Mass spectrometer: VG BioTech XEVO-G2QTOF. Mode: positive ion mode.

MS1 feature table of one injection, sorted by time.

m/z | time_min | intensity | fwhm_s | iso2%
143.959 | 0.07 | 2.9e2 | 1 | -
163.939 | 0.07 | 3.0e2 | 1 | -
159.969 | 0.09 | 4.5e2 | 2 | -
130.967 | 0.10 | 3.1e2 | 3 | -
143.957 | 0.10 | 2.7e2 | 1 | -
143.960 | 0.13 | 3.2e2 | 1 | -
182.986 | 0.14 | 2.9e2 | 1 | -
130.968 | 0.15 | 2.9e2 | 1 | -
186.956 | 0.17 | 5.8e2 | 3 | -
113.964 | 0.18 | 3.4e2 | 2 | -
182.988 | 0.22 | 2.9e2 | 1 | -
143.959 | 0.22 | 2.9e2 | 1 | -
159.968 | 0.22 | 4.2e2 | 1 | -
158.003 | 0.23 | 3.6e2 | 1 | -
128.950 | 0.23 | 2.8e2 | 1 | -
182.987 | 0.28 | 2.7e2 | 1 | -
143.961 | 0.28 | 2.6e2 | 1 | -
182.981 | 0.29 | 2.8e2 | 1 | -
186.961 | 0.30 | 3.8e2 | 1 | -
159.966 | 0.31 | 3.7e2 | 1 | -
158.004 | 0.32 | 3.0e2 | 2 | -
182.985 | 0.32 | 2.7e2 | 1 | -
111.020 | 0.32 | 2.9e2 | 1 | -
143.959 | 0.32 | 2.8e2 | 3 | -
130.967 | 0.33 | 3.4e2 | 3 | -
186.956 | 0.33 | 5.3e2 | 3 | -
113.964 | 0.33 | 4.0e2 | 1 | -
279.092 | 0.34 | 2.6e2 | 1 | -
159.965 | 0.36 | 3.5e2 | 2 | -
130.967 | 0.38 | 3.3e2 | 1 | -
158.003 | 0.38 | 3.5e2 | 1 | -
113.963 | 0.38 | 3.1e2 | 1 | -
143.960 | 0.39 | 3.2e2 | 1 | -
159.969 | 0.39 | 5.0e2 | 9 | -
130.967 | 0.43 | 3.0e2 | 3 | -
128.950 | 0.43 | 3.2e2 | 3 | -
176.970 | 0.44 | 2.7e2 | 2 | -
128.948 | 0.44 | 2.9e2 | 0 | -
159.971 | 0.47 | 3.2e2 | 1 | -
143.960 | 0.47 | 3.3e2 | 2 | -
113.962 | 0.47 | 3.1e2 | 0 | -
176.973 | 0.49 | 2.6e2 | 1 | -
145.930 | 0.49 | 3.2e2 | 1 | -
130.967 | 0.50 | 3.0e2 | 3 | -
159.971 | 0.50 | 4.3e2 | 1 | -
159.969 | 0.51 | 4.4e2 | 3 | -
158.003 | 0.52 | 3.2e2 | 2 | -
128.953 | 0.53 | 3.8e2 | 1 | -
128.950 | 0.55 | 2.7e2 | 2 | -
158.001 | 0.56 | 2.9e2 | 2 | -
158.003 | 0.57 | 3.7e2 | 2 | -
186.961 | 0.58 | 4.1e2 | 1 | -
182.986 | 0.58 | 2.6e2 | 2 | -
184.989 | 0.59 | 2.8e2 | 1 | -
158.007 | 0.60 | 2.7e2 | 0 | -
143.961 | 0.60 | 3.6e2 | 2 | -
182.983 | 0.61 | 2.9e2 | 1 | -
130.970 | 0.61 | 2.6e2 | 2 | -
158.004 | 0.62 | 3.4e2 | 2 | -
159.969 | 0.63 | 3.9e2 | 3 | -
128.949 | 0.64 | 3.2e2 | 1 | -
186.962 | 0.64 | 4.3e2 | 1 | -
171.151 | 0.65 | 2.7e2 | 1 | -
143.960 | 0.66 | 2.7e2 | 2 | -
158.005 | 0.66 | 2.6e2 | 1 | -
129.138 | 0.68 | 2.9e2 | 0 | -
224.993 | 0.70 | 3.6e2 | 0 | -
147.171 | 0.70 | 4.2e2 | 1 | -
129.139 | 0.70 | 6.1e2 | 2 | -
102.033 | 0.70 | 3.0e2 | 1 | -
115.989 | 0.71 | 3.0e2 | 1 | -
328.898 | 0.72 | 3.7e2 | 1 | -
226.989 | 0.72 | 4.3e2 | 3 | -
269.950 | 0.72 | 4.3e2 | 2 | -
146.030 | 0.72 | 4.2e2 | 4 | -
240.917 | 0.72 | 3.8e2 | 1 | -
385.931 | 0.72 | 3.7e2 | 2 | -
296.946 | 0.72 | 3.6e2 | 2 | -
243.004 | 0.72 | 3.2e2 | 1 | -
218.982 | 0.72 | 3.2e2 | 2 | -
314.954 | 0.72 | 3.0e2 | 1 | -
330.930 | 0.72 | 3.0e2 | 1 | -
243.999 | 0.72 | 3.0e2 | 2 | -
218.986 | 0.72 | 4.0e2 | 1 | -
639.884 | 0.72 | 3.9e2 | 1 | -
314.919 | 0.72 | 4.0e2 | 1 | -
638.883 | 0.72 | 4.0e2 | 3 | -
169.046 | 0.72 | 3.4e2 | 2 | -
298.939 | 0.72 | 2.9e2 | 1 | -
284.927 | 0.72 | 2.7e2 | 1 | -
398.907 | 0.73 | 5.0e2 | 2 | -
640.882 | 0.73 | 4.9e2 | 1 | -
151.952 | 0.73 | 3.8e2 | 2 | -
265.929 | 0.73 | 3.8e2 | 2 | -
203.973 | 0.73 | 2.8e2 | 2 | -
427.900 | 0.73 | 2.8e2 | 1 | -
297.941 | 0.73 | 3.2e2 | 0 | -
526.908 | 0.73 | 3.2e2 | 1 | -
542.878 | 0.73 | 3.1e2 | 2 | -
428.902 | 0.73 | 3.9e2 | 1 | -
